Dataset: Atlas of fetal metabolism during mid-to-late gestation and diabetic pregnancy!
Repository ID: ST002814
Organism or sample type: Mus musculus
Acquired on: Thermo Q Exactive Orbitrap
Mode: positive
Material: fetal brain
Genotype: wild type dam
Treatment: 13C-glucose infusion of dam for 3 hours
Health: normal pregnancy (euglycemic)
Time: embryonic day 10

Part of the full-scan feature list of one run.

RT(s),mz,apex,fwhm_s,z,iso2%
1523,264.2523,4.0e3,61,-,-
1526,304.2990,1.4e4,50,-,-
1526,91.0546,6.8e3,40,-,-
1526,209.1531,5.2e3,204,-,-
1526,247.2260,5.0e3,218,-,-
1526,209.0598,4.4e3,47,-,-
1526,140.0704,4.0e3,68,-,-
1526,204.0861,3.8e3,68,-,-
1530,212.0109,2.7e4,75,-,-
1530,171.1718,1.3e4,29,-,-
1530,192.1379,3.7e3,21,-,-
1530,188.1643,3.4e3,25,-,-
1533,212.1742,2.6e4,18,-,-
1533,159.1489,8.9e3,232,-,-
1533,226.1220,5.6e3,61,-,-
1533,243.1947,4.6e3,211,-,-
1533,280.1535,3.9e3,72,-,-
1537,171.0532,1.0e4,65,-,-
1537,409.2433,7.7e3,208,-,-
1537,327.0768,7.0e3,83,-,-
1537,171.1054,5.8e3,180,-,-
1537,251.1270,4.9e3,260,-,-
1537,287.2208,4.6e3,137,-,-
1537,245.2103,4.5e3,101,-,-
1537,143.0700,4.3e3,90,-,-
1537,324.1432,4.1e3,130,-,-
1537,344.0332,4.0e3,21,-,-
1537,193.1431,3.6e3,22,-,-
1537,288.1950,3.6e3,40,-,-
1541,171.1063,6.3e3,43,-,-
1541,137.0247,3.6e3,18,-,-
1544,202.2161,2.7e4,36,-,-
1544,215.1385,4.0e3,28,-,-
1544,254.1492,3.8e3,32,-,-
1548,212.0607,2.9e4,79,-,-
1548,212.0749,6.9e3,43,-,-
1548,241.2158,4.7e3,68,-,-
1548,366.2095,4.4e3,162,-,-
1548,268.1536,4.4e3,169,-,-
1551,212.1766,3.8e4,43,-,-
1551,228.2680,8.1e3,65,-,-
1551,239.1484,6.5e3,219,-,-
1551,239.2367,5.8e3,71,-,-
1551,265.1656,4.5e3,180,-,-
1551,231.1585,4.5e3,143,-,-
1551,198.0547,4.3e3,39,-,-
1551,242.2833,4.3e3,65,-,-
1551,319.1655,3.7e3,39,-,-
1555,134.0808,4.7e3,124,-,-
1555,224.0910,3.9e3,155,-,-
1559,104.0824,3.9e3,25,-,-
1562,371.3146,4.0e3,151,-,-
1562,331.1850,4.0e3,61,-,-
1562,299.1594,3.7e3,46,-,-
1569,343.2046,4.3e3,171,-,-
1573,212.0106,2.7e4,18,-,-
1573,200.2368,7.5e3,93,-,-
1573,179.1062,4.3e3,25,-,-
1573,170.0811,3.3e3,33,-,-
1577,254.1493,4.1e3,67,-,-
1577,239.0407,4.1e3,29,-,-
1580,174.1850,5.9e3,53,-,-
1580,241.1440,4.2e3,115,-,-
1580,153.0505,4.0e3,32,-,-
1580,285.1797,3.6e3,32,-,-
1583,171.1375,2.3e4,133,-,-
1583,214.2162,5.6e3,46,-,-
1583,123.1168,4.8e3,219,-,-
1583,129.0657,4.7e3,32,-,-
1587,186.2214,3.5e4,135,-,-
1587,158.1901,3.3e4,67,1,-
1587,171.1199,7.4e3,25,-,-
1587,536.1639,4.8e3,61,-,-
1587,205.1432,4.3e3,80,-,-
1587,204.0863,3.9e3,63,-,-
1587,137.0247,3.8e3,50,-,-
1591,171.0536,9.4e3,50,-,-
1591,213.1953,6.5e3,78,-,-
1591,410.1831,4.1e3,50,-,-
1591,141.0656,3.5e3,39,-,-
1594,240.1352,4.2e3,46,-,-
1594,422.1833,4.0e3,28,-,-
1601,212.1778,4.0e4,35,-,-
1601,187.2245,4.8e3,89,-,-
1601,119.0856,4.5e3,50,-,-
1605,171.1201,7.7e3,109,-,-
1608,225.1841,4.4e3,103,-,-
1612,287.2210,4.1e3,46,-,-
1615,212.0127,4.2e4,92,-,-
1615,327.0768,5.0e3,59,-,-
1615,333.1884,4.5e3,39,-,-
1619,212.1276,3.5e4,28,-,-
1619,212.0547,7.6e3,21,-,-
1619,171.1063,4.9e3,59,-,-
1619,148.0965,4.5e3,156,-,-
1619,232.1903,4.4e3,38,-,-
1619,226.1219,4.2e3,38,-,-
1622,452.3935,4.6e3,46,-,-
1622,212.1203,4.2e3,24,-,-
1622,170.0810,3.8e3,56,-,-
1622,382.0395,3.6e3,32,-,-
1626,245.2104,4.4e3,38,-,-
1626,309.1801,3.8e3,24,-,-
1626,460.0338,3.4e3,28,-,-
1629,212.0600,3.4e4,49,-,-
1629,268.1535,4.0e3,35,-,-
1633,212.1752,4.0e4,31,-,-
1633,212.1359,1.1e4,80,-,-
1633,230.2106,4.8e3,60,-,-
1636,214.9831,4.6e3,35,-,-
1636,238.1992,4.4e3,31,-,-
1636,223.1685,4.4e3,221,-,-
1636,210.1853,4.0e3,59,-,-
1640,239.2366,4.5e3,38,-,-
1640,198.1487,4.0e3,14,-,-
1647,101.0600,4.0e3,35,-,-
1653,216.2319,5.0e3,35,-,-
1657,212.0739,8.3e3,17,-,-
1657,97.9916,4.7e3,21,-,-
1660,171.1733,9.7e3,52,-,-
1664,215.1385,4.0e3,49,-,-
1667,171.0901,7.3e3,17,-,-
1667,201.1482,3.8e3,17,-,-
